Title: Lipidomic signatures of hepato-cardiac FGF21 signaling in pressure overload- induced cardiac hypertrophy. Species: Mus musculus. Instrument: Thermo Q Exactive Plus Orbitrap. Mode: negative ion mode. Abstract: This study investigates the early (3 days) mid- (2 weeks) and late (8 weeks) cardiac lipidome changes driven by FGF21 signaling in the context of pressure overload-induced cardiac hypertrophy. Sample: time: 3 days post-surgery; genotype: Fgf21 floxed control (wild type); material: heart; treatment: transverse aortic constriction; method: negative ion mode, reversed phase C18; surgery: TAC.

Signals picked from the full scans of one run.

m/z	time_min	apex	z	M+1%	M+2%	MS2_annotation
608.527	9.62	1.1e6	1	40	-
775.551	9.63	1.2e6	1	44	12	PG 36:1, C42H81O10P [M-H]-
159.974	9.63	4.1e5	-	-	-
748.530	9.64	1.3e6	1	51	-
722.504	9.64	3.2e5	1	50	-
200.858	9.64	2.9e5	-	-	-
724.530	9.73	3.5e5	-	-	-
830.594	9.77	2.6e7	1	50	14	PC 36:2, C44H84NO8P [M+HCOO]-
862.598	9.77	2.2e6	1	55	16	C48H84NO7P [M+HCOO]-
979.523	9.81	4.1e5	1	57	-
716.525	9.83	2.3e6	1	41	11	PE 34:1, C39H76NO8P [M-H]-
857.612	9.89	4.5e5	-	-	-
342.856	9.90	4.1e5	-	-	-
804.557	9.91	2.7e5	1	46	-
736.530	9.97	4.4e5	-	-	-
258.901	10.00	2.9e5	-	-	-
915.470	10.01	1.2e6	1	49	16
914.471	10.03	3.7e5	-	-	-
892.609	10.05	1.2e6	1	55	-	PC 41:6, C49H86NO8P [M+HCOO]-
789.613	10.06	7.6e5	1	54	16	SM 37:1;O2, C42H85N2O6P [M+HCOO]-
867.468	10.09	2.7e6	-	-	-
864.471	10.10	2.8e5	1	46	-
766.541	10.11	7.5e7	1	48	13
866.465	10.12	4.8e6	-	-	-
868.471	10.12	9.3e5	-	-	-
834.528	10.14	3.0e5	1	46	-
762.567	10.22	2.8e5	1	48	-
792.557	10.25	7.2e6	1	48	12	PE 40:5, C45H80NO8P [M-H]-
805.560	10.30	3.3e5	1	30	-
792.577	10.31	3.2e5	-	-	-
258.901	10.32	1.1e6	-	-	-
201.858	10.32	7.0e5	1	5	-
200.858	10.34	3.1e6	-	-	-
804.557	10.34	6.6e5	-	-	-	C46H79NO8P-
215.845	10.34	3.5e5	-	-	-
198.864	10.34	3.5e5	-	-	-
199.850	10.34	3.4e5	-	-	-
212.910	10.35	3.5e5	-	-	-
864.614	10.38	1.1e6	1	54	15	C49H87NO9P-
342.856	10.38	4.6e5	-	-	-
906.625	10.42	6.1e5	1	58	-
788.582	10.44	1.4e6	1	44	13
818.593	10.45	8.9e5	1	50	14
881.612	10.50	1.4e6	1	28	7
891.470	10.50	3.8e5	1	55	19
744.547	10.51	1.2e6	1	18	-
815.630	10.52	4.2e5	1	58	19	SM 39:2;O2, C44H87N2O6P [M+HCOO]-
880.609	10.53	2.7e6	-	-	-
742.541	10.54	1.1e7	1	46	-
581.527	10.54	4.0e5	-	-	-
842.465	10.56	7.8e5	1	49	19
857.612	10.58	7.3e5	1	31	7
159.974	10.59	4.6e5	-	-	-
856.608	10.61	1.5e6	-	-	-	PC 38:3, C46H86NO8P [M+HCOO]-
750.545	10.61	1.1e6	1	52	15
774.546	10.62	8.3e7	1	49	-
874.471	10.62	8.8e6	1	62	18
764.583	10.62	5.0e5	-	-	-
768.558	10.62	4.0e5	1	56	12
776.551	10.65	1.1e7	1	17	-
872.477	10.65	5.5e5	-	-	-
877.478	10.65	4.3e5	1	19	-
922.476	10.65	3.8e5	-	-	-
596.527	10.69	2.1e6	1	42	10
710.504	10.69	4.1e5	1	51	19
800.561	10.70	2.2e6	1	51	13
780.555	10.70	3.5e5	1	59	16
923.475	10.74	1.1e6	1	56	-
159.974	10.76	5.4e5	-	-	-
806.563	10.79	5.2e5	1	21	-
804.557	10.83	3.8e6	1	51	-	PE 41:6, C46H80NO8P [M-H]-
258.901	10.84	1.1e6	-	-	-
868.609	10.91	4.6e5	-	-	-	PC 39:4, C47H86NO8P [M+HCOO]-
791.602	10.94	4.8e5	-	-	-
790.598	10.97	1.0e6	-	-	-
258.901	11.00	1.4e6	-	-	-
674.514	11.02	2.9e5	1	42	-
199.850	11.08	6.3e5	-	-	-
215.845	11.08	4.7e5	-	-	-
401.881	11.09	3.2e5	1	34	-
258.901	11.13	1.6e6	-	-	-
259.901	11.13	3.5e5	-	-	-
287.904	11.16	2.9e5	1	22	-
776.562	11.17	3.0e6	1	49	13	C45H80NO7P [M-H]-
200.858	11.29	4.6e6	-	-	-
258.901	11.29	1.6e6	-	-	-
202.856	11.29	2.8e5	-	-	-
201.858	11.30	1.1e6	-	-	-
198.864	11.30	5.1e5	-	-	-
941.486	11.33	3.9e5	1	61	23
792.557	11.34	1.2e7	1	49	13	PE 40:5, C45H80NO8P [M-H]-
700.530	11.35	2.3e6	1	42	-	C39H76NO7P [M-H]-
768.556	11.38	2.0e6	1	45	11	PE 38:3, C43H80NO8P [M-H]-
844.609	11.38	3.1e5	-	-	-	C45H86NO8P [M+HCOO]-
258.901	11.44	1.6e6	-	-	-
186.103	11.48	5.6e5	-	-	-
750.546	11.52	1.2e7	1	47	12	C43H78NO7P [M-H]-
899.475	11.54	4.4e5	1	60	20
882.624	11.55	9.1e5	1	54	17
850.471	11.57	3.4e5	1	57	21
